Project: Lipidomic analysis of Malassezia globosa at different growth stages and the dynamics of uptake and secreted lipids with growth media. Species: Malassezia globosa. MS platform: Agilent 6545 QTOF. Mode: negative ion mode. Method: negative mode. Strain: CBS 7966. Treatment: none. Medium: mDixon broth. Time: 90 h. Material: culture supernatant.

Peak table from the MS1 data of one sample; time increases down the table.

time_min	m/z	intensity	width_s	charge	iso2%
1.45	182.988	9.6e2	7	-	-
1.46	426.267	1.5e3	3	1	-
1.46	490.355	1.2e3	3	1	-
1.46	389.271	1.7e3	3	-	-
1.46	169.834	1.7e3	8	-	-
1.49	354.266	1.2e3	2	-	-
1.51	969.008	9.4e2	3	-	-
1.52	303.162	1.0e3	2	-	-
1.53	350.127	1.1e3	3	-	-
1.53	287.223	2.0e3	3	-	-
1.53	365.045	1.9e3	3	-	-
1.54	909.515	2.5e3	3	-	-
1.54	843.564	2.4e3	3	-	-
1.54	606.328	1.8e3	3	1	-
1.54	536.340	1.1e3	3	-	-
1.54	769.493	1.0e3	3	1	-
1.54	518.330	9.8e2	2	-	-
1.54	745.440	2.5e3	3	1	-
1.54	503.264	2.2e3	4	1	-
1.54	525.289	2.1e3	4	1	-
1.54	950.599	2.0e3	3	1	33
1.54	266.183	1.8e3	3	-	-
1.54	363.047	1.8e3	3	-	-
1.54	1345.789	1.7e3	3	1	-
1.54	337.207	1.7e3	4	-	-
1.54	309.175	1.7e3	3	-	-
1.54	528.311	1.6e3	3	1	-
1.54	548.291	1.5e3	4	-	-
1.54	121.029	1.3e3	4	-	-
1.54	507.279	1.3e3	4	-	-
1.54	729.463	1.3e3	3	-	-
1.54	804.511	1.2e3	3	1	-
1.54	593.290	1.0e3	4	-	-
1.54	969.563	1.0e3	3	-	-
1.54	179.014	1.0e3	5	-	-
1.54	723.414	9.7e2	3	-	-
1.55	520.293	2.4e3	4	-	-
1.55	733.437	1.8e3	3	1	-
1.55	127.113	1.4e3	3	-	-
1.55	915.566	1.4e3	2	1	-
